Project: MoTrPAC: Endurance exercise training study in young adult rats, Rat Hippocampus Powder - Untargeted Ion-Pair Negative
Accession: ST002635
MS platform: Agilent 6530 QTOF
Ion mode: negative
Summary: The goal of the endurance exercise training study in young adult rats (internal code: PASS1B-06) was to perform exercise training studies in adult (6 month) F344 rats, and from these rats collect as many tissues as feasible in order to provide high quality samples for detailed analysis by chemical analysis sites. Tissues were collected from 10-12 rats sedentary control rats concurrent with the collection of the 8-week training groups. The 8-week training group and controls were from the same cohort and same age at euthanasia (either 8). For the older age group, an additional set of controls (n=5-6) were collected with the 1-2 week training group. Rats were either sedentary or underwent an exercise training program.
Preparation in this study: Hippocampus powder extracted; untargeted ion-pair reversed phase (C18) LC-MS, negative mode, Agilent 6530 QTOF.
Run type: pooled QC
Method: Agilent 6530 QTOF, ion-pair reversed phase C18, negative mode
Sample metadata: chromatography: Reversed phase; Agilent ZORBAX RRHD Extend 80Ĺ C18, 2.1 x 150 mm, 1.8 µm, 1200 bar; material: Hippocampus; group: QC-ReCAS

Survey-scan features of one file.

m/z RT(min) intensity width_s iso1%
499.989 8.52 9.4e2 11 -
360.072 8.52 9.0e2 7 -
504.046 8.53 3.4e3 8 26
1163.105 8.53 3.1e3 7 59
707.135 8.53 3.0e3 6 -
444.027 8.53 3.0e3 7 22
526.027 8.53 2.6e3 9 32
794.059 8.53 2.6e3 8 42
535.019 8.53 2.5e3 10 -
730.119 8.53 2.5e3 8 -
368.038 8.53 2.5e3 7 -
529.002 8.53 2.0e3 5 -
816.046 8.53 1.9e3 7 -
879.038 8.53 1.8e3 8 -
1073.155 8.53 1.7e3 5 76
822.059 8.53 1.7e3 7 -
461.996 8.53 1.7e3 6 -
956.192 8.53 1.6e3 7 47
507.020 8.53 1.6e3 10 -
611.005 8.53 1.6e3 10 -
835.058 8.53 1.5e3 8 38
586.048 8.53 1.4e3 7 -
1122.096 8.53 1.2e3 7 -
1076.178 8.53 1.2e3 7 -
509.995 8.53 1.2e3 11 -
1084.650 8.53 1.1e3 6 -
971.039 8.53 1.1e3 9 -
920.034 8.53 1.1e3 9 -
895.068 8.53 1.0e3 3 -
544.001 8.53 9.7e2 8 -
437.214 8.55 3.4e3 5 24
813.073 8.55 3.0e3 8 47
218.104 8.55 2.8e3 6 -
1100.121 8.55 2.8e3 7 53
791.087 8.55 2.8e3 7 44
1106.125 8.55 2.5e3 8 39
1099.160 8.55 2.5e3 6 -
1096.104 8.55 2.1e3 5 41
461.999 8.55 2.0e3 9 -
1062.665 8.55 2.0e3 5 -
1118.083 8.55 2.0e3 6 37
608.031 8.55 1.9e3 8 -
672.126 8.55 1.6e3 7 -
609.130 8.55 1.6e3 5 -
797.102 8.55 1.5e3 7 36
793.046 8.55 1.4e3 4 -
888.629 8.55 1.4e3 5 -
815.027 8.55 1.4e3 6 -
589.023 8.55 1.3e3 8 -
899.624 8.55 1.3e3 5 84
1081.148 8.55 1.2e3 8 -
464.973 8.55 1.0e3 9 -
382.110 8.55 9.2e2 7 -
322.089 8.55 8.8e2 6 -
1070.157 8.55 8.8e2 6 -
361.074 8.57 2.1e3 8 -
1185.091 8.57 1.9e3 7 39
303.081 8.57 1.8e3 7 -
617.022 8.57 1.6e3 11 -
819.086 8.57 1.5e3 8 -
1182.118 8.57 1.2e3 7 -
690.031 8.57 1.2e3 10 -
459.195 8.57 1.2e3 5 -
78.960 8.57 9.5e2 8 -
773.062 8.57 9.4e2 7 -
513.036 8.58 3.6e3 10 -
453.015 8.58 1.9e3 9 -
970.033 8.60 2.0e3 11 -
600.988 8.60 1.7e3 14 -
964.014 8.60 9.8e2 12 -
1191.103 8.60 9.8e2 8 46
886.058 8.60 9.6e2 11 49
1096.288 8.62 1.6e3 12 -
923.001 8.62 1.0e3 9 -
685.964 8.65 1.7e3 5 -
132.924 8.65 1.0e3 5 -
115.921 8.67 8.9e2 21 -
505.001 8.72 1.1e3 20 -
387.026 8.73 9.5e2 19 -
469.025 8.90 9.5e2 12 -
409.046 8.95 1.0e3 12 -
740.085 9.03 2.6e3 10 -
1002.170 9.03 1.9e3 10 42
847.047 9.03 1.3e3 10 -
932.025 9.03 8.8e2 11 -
844.359 9.05 2.2e3 9 47
762.069 9.05 1.8e3 12 38
961.190 9.05 1.5e3 4 67
980.188 9.07 3.2e3 9 42
711.070 9.07 3.1e3 9 44
978.981 9.07 1.5e3 5 -
802.310 9.07 1.1e3 8 -
950.196 9.07 1.0e3 7 99
972.173 9.07 9.8e2 7 -
753.082 9.07 9.6e2 9 -
677.091 9.08 3.4e3 10 33
671.073 9.08 2.0e3 8 -
667.064 9.08 1.7e3 9 37
734.064 9.08 1.6e3 6 41
756.051 9.10 1.6e3 11 -
728.157 9.10 1.3e3 5 -
733.051 9.10 1.3e3 9 -
661.128 9.12 1.3e3 6 35
841.028 9.12 9.7e2 11 -
817.161 9.13 1.7e3 7 -
576.105 9.13 1.5e3 6 -
117.019 9.17 1.6e3 5 -
844.162 9.22 1.7e3 6 -
734.142 9.22 1.3e3 6 -
712.161 9.23 3.2e3 6 28
536.069 9.23 2.2e3 6 -
651.116 9.23 1.5e3 7 -
822.180 9.23 1.4e3 7 -
866.144 9.23 1.1e3 7 50
714.115 9.25 1.7e3 7 -
862.151 9.25 1.5e3 5 -
635.123 9.30 1.5e3 7 -
505.000 9.30 9.7e2 9 -
698.117 9.32 2.2e3 5 -
689.046 9.33 1.1e3 4 -
883.237 9.35 1.3e3 7 -
820.046 9.35 1.2e3 6 -
756.986 9.37 2.3e3 9 -
622.070 9.37 1.9e3 7 -
841.963 9.37 1.3e3 8 -
1170.120 9.37 9.1e2 5 -
1197.053 9.38 2.9e3 5 36
669.032 9.38 2.4e3 7 43
934.091 9.38 1.1e3 9 -
665.990 9.38 9.3e2 7 -
1192.102 9.38 9.1e2 5 -
975.118 9.40 1.5e3 8 41
727.982 9.40 1.4e3 6 -
839.091 9.40 1.2e3 11 34
1191.034 9.40 1.2e3 4 -
650.033 9.42 2.9e3 8 -
726.029 9.42 1.9e3 7 30
705.998 9.42 1.7e3 5 -
663.014 9.42 1.7e3 7 -
839.287 9.42 1.5e3 7 46
922.075 9.42 1.4e3 6 -
732.040 9.42 1.3e3 9 -
953.579 9.42 1.3e3 5 -
933.069 9.42 1.1e3 6 108
953.137 9.42 1.1e3 6 -
609.010 9.42 9.3e2 11 -
535.037 9.43 2.9e3 7 -
704.042 9.43 2.4e3 8 24
882.990 9.43 2.3e3 8 -
924.265 9.43 2.2e3 9 42
707.014 9.43 2.1e3 7 56
967.966 9.43 1.6e3 6 -
942.585 9.43 1.4e3 5 69
791.994 9.43 1.4e3 9 -
728.997 9.43 1.1e3 7 -
735.015 9.45 1.1e3 9 -
689.357 9.47 1.4e3 5 -
825.087 9.47 1.0e3 4 -
997.098 9.47 9.4e2 8 62
386.034 9.48 1.0e3 6 -
112.985 9.52 9.3e2 5 -
463.012 9.53 1.4e3 16 -
124.984 9.53 1.1e3 8 -
673.053 9.53 9.4e2 9 -
618.084 9.62 1.5e3 7 -
750.000 9.65 2.2e3 6 -
919.956 9.65 1.3e3 7 38
927.108 9.65 1.1e3 9 -
744.054 9.65 1.1e3 7 -
1177.068 9.65 8.8e2 5 98
1183.082 9.67 3.7e3 6 37
662.051 9.67 2.3e3 6 27
834.979 9.67 2.0e3 5 -
876.258 9.67 1.6e3 6 -
382.101 9.67 1.3e3 5 -
917.007 9.67 1.1e3 5 -
659.008 9.67 1.0e3 6 -
788.067 9.68 3.6e3 6 26
810.049 9.68 3.1e3 5 -
832.031 9.68 2.4e3 5 31
590.090 9.70 2.5e3 8 -
1001.983 9.70 8.9e2 5 -
442.017 9.72 9.8e2 11 -
402.997 9.73 1.2e3 6 -
137.038 9.75 2.8e3 5 -
119.036 9.77 1.4e3 7 -
369.275 9.78 1.8e3 9 -
161.914 9.78 1.1e3 25 -
764.049 9.78 1.1e3 4 -
862.020 9.80 1.7e3 6 29
840.036 9.82 3.1e3 6 40
59.015 9.82 2.6e3 9 -
959.985 9.82 1.1e3 5 35
194.928 9.83 1.4e3 5 -
882.033 9.85 1.7e3 4 -
762.083 9.85 1.2e3 5 -
904.017 9.85 1.2e3 5 -
784.066 9.87 3.4e3 6 30
424.125 9.87 1.2e3 5 -
709.112 9.87 8.9e2 7 -
686.100 9.88 3.3e3 6 31
545.972 9.90 2.1e3 6 -
523.988 9.90 2.0e3 5 -
1113.130 9.90 1.8e3 4 -
1091.143 9.90 1.4e3 5 -
1135.105 9.90 9.7e2 4 -
530.006 9.92 1.9e3 7 34
973.002 9.92 1.4e3 5 25
994.982 9.92 1.3e3 5 60
532.982 9.93 3.5e3 6 -
918.996 9.93 3.0e3 6 36
617.959 9.93 2.1e3 5 -
1021.089 9.93 1.3e3 6 -
594.061 9.93 1.2e3 6 -
612.011 9.93 1.2e3 7 -
999.108 9.93 9.6e2 5 -
657.055 9.93 9.1e2 5 -
1003.973 9.95 1.6e3 6 61
912.982 9.95 8.9e2 6 -
706.120 10.06 1.1e3 4 -
684.139 10.08 2.5e3 6 34
143.991 10.10 9.0e2 6 -
225.925 10.28 9.0e2 11 -
762.544 10.31 1.3e3 10 -
387.026 10.31 9.2e2 15 -
472.001 10.31 9.0e2 13 -
469.030 10.33 9.0e2 20 -
141.017 10.35 1.0e3 7 -
653.152 10.43 1.3e3 4 -
864.425 10.43 1.1e3 5 -
161.913 10.46 1.2e3 10 -
172.991 10.51 2.2e3 4 -
513.118 10.51 8.9e2 6 -
212.002 10.53 1.4e3 7 -
580.125 10.53 1.3e3 6 -
774.201 10.53 1.2e3 4 -
530.038 10.55 2.0e3 5 -
813.185 10.55 1.7e3 4 -
789.241 10.55 1.5e3 5 46
735.239 10.55 1.5e3 6 -
962.238 10.55 1.2e3 6 82
833.215 10.55 1.2e3 6 50
817.242 10.55 1.2e3 6 38
1157.365 10.55 1.2e3 5 -
981.247 10.55 1.1e3 4 -
962.172 10.55 1.1e3 6 -
512.115 10.56 3.4e3 6 -
880.239 10.56 3.1e3 7 48
1053.170 10.56 2.6e3 6 52
871.248 10.56 1.6e3 6 53
820.218 10.56 1.6e3 6 -
1103.361 10.56 1.6e3 6 63
1160.340 10.56 1.5e3 5 62
792.218 10.56 1.4e3 6 -
673.146 10.56 1.3e3 9 -
585.126 10.56 1.3e3 5 34
736.241 10.56 1.2e3 5 -
597.092 10.56 1.1e3 8 -
1109.764 10.56 9.4e2 4 -
679.097 10.56 9.0e2 9 -
685.045 10.58 3.1e3 7 40
770.023 10.58 3.0e3 8 -
591.144 10.58 2.9e3 9 29
959.266 10.58 2.2e3 6 37
594.117 10.58 1.7e3 9 -
877.192 10.58 1.4e3 6 -
503.123 10.58 1.1e3 7 -
965.214 10.58 1.0e3 7 -
854.999 10.60 2.2e3 6 -
676.121 10.60 1.1e3 8 -
939.975 10.60 9.2e2 5 -
410.144 10.61 2.6e3 5 -
347.150 10.61 2.0e3 6 -
571.853 10.61 1.6e3 11 -
429.150 10.61 1.3e3 8 -
991.116 10.61 1.2e3 4 -
517.106 10.61 1.1e3 4 -
231.942 10.61 9.6e2 22 -
792.947 10.63 1.6e3 5 -
685.986 10.63 1.2e3 6 -
511.155 10.63 1.2e3 5 -
316.920 10.63 9.9e2 31 -
622.990 10.65 2.5e3 6 -
601.009 10.65 2.4e3 6 26
741.808 10.65 1.9e3 8 -
707.969 10.65 1.8e3 6 -
877.924 10.65 1.6e3 6 -
656.832 10.65 1.4e3 8 -
962.902 10.65 1.3e3 6 -
1047.881 10.65 1.0e3 5 -
996.742 10.66 1.4e3 6 -
486.876 10.66 1.3e3 9 -
1132.850 10.66 1.3e3 5 -
911.765 10.68 1.2e3 8 -
1081.715 10.68 1.1e3 8 -
525.032 10.70 1.2e3 5 -
976.087 10.71 9.4e2 9 -
891.109 10.73 1.2e3 6 -
869.124 10.73 9.9e2 5 -
828.113 10.75 1.2e3 7 -
480.116 10.83 1.1e3 7 37
417.119 10.85 2.1e3 7 22
505.989 10.88 8.9e2 18 -
316.920 10.93 9.5e2 8 -
316.921 11.05 1.2e3 8 -
598.179 11.06 1.5e3 5 -
469.026 11.06 8.7e2 14 -
412.964 11.08 1.8e3 6 -
535.233 11.16 9.8e2 4 -
459.194 11.20 1.2e3 8 -
178.977 11.21 3.4e3 7 -
443.182 11.21 2.3e3 5 -
194.989 11.21 1.9e3 9 -
175.982 11.21 1.0e3 10 -
162.983 11.21 9.7e2 13 -
379.296 11.21 9.6e2 7 -
84.991 11.23 3.2e3 5 -
241.011 11.23 1.8e3 9 -
395.149 11.23 1.8e3 31 -
115.921 11.25 2.9e3 24 -
100.934 11.26 2.7e3 16 -
112.986 11.28 2.7e3 10 -
226.995 11.28 2.3e3 9 -
377.191 11.28 1.8e3 10 32
116.928 11.28 1.4e3 15 -
63.994 11.28 1.2e3 5 -
128.950 11.28 8.9e2 23 -
401.338 11.28 8.9e2 8 -
1071.175 11.30 1.4e3 8 53
1093.158 11.30 1.3e3 7 -
188.998 11.30 9.9e2 4 -
618.204 11.31 1.4e3 10 -
209.004 11.31 1.1e3 5 -
1115.138 11.31 1.0e3 5 -
207.012 11.33 1.1e3 7 -
133.924 11.33 1.0e3 8 -
741.809 11.36 3.3e3 10 -
1122.996 11.36 9.5e2 10 -
826.787 11.38 3.4e3 7 -
996.742 11.38 3.0e3 8 -
1166.695 11.38 2.9e3 7 -
656.831 11.38 2.9e3 6 -
571.854 11.38 2.6e3 10 -
585.248 11.38 1.6e3 6 -
321.043 11.38 1.6e3 6 -
1038.019 11.38 1.1e3 6 -
766.106 11.38 1.1e3 7 -
1081.719 11.40 3.1e3 8 -
911.764 11.40 3.1e3 8 -
602.209 11.40 1.7e3 11 -
259.001 11.40 1.3e3 12 -
953.041 11.40 1.2e3 6 -
401.899 11.41 2.3e3 56 -
808.118 11.46 2.2e3 6 36
131.945 11.46 1.7e3 19 -
830.098 11.46 9.9e2 6 -
346.296 11.46 9.3e2 12 -
549.170 11.48 1.1e3 6 -
402.298 11.51 2.9e3 8 -
339.303 11.51 2.4e3 5 -
399.323 11.53 3.0e3 10 31
119.035 11.53 8.7e2 9 -
231.943 11.55 1.8e3 24 -
967.055 11.55 1.5e3 8 -
882.074 11.55 9.1e2 10 -
996.007 11.56 3.6e3 4 -
1062.019 11.56 3.3e3 3 -
955.970 11.56 2.6e3 3 -
161.914 11.56 2.0e3 26 -
965.999 11.56 2.0e3 4 -
712.122 11.56 1.3e3 6 -
919.023 11.56 1.1e3 11 -
882.081 11.56 1.0e3 7 -
369.240 11.56 9.4e2 9 -
1052.034 11.58 1.0e3 8 -
477.185 11.66 3.6e3 5 -
168.989 11.66 3.1e3 6 -
390.001 11.71 1.2e3 6 -
465.227 11.78 1.2e3 5 -
486.877 11.79 1.9e3 52 -
357.313 11.83 2.1e3 8 26
259.002 11.83 1.7e3 12 -
485.336 11.84 1.7e3 7 31
131.945 11.88 1.3e3 8 -
244.986 11.89 3.6e3 9 -
509.190 11.89 1.5e3 10 -
656.831 11.91 2.7e3 36 -
996.740 11.96 2.4e3 37 -
180.989 11.96 1.7e3 11 -
343.261 11.98 1.1e3 9 -
943.996 12.01 1.4e3 5 -
63.993 12.06 1.1e3 40 -
420.306 12.08 8.9e2 10 -
432.272 12.09 3.6e3 9 -
316.921 12.09 2.1e3 53 -
357.312 12.09 1.8e3 9 -
1038.019 12.09 9.3e2 13 -
808.598 12.09 8.9e2 39 -
99.926 12.11 9.6e2 31 -
826.787 12.13 3.0e3 25 -
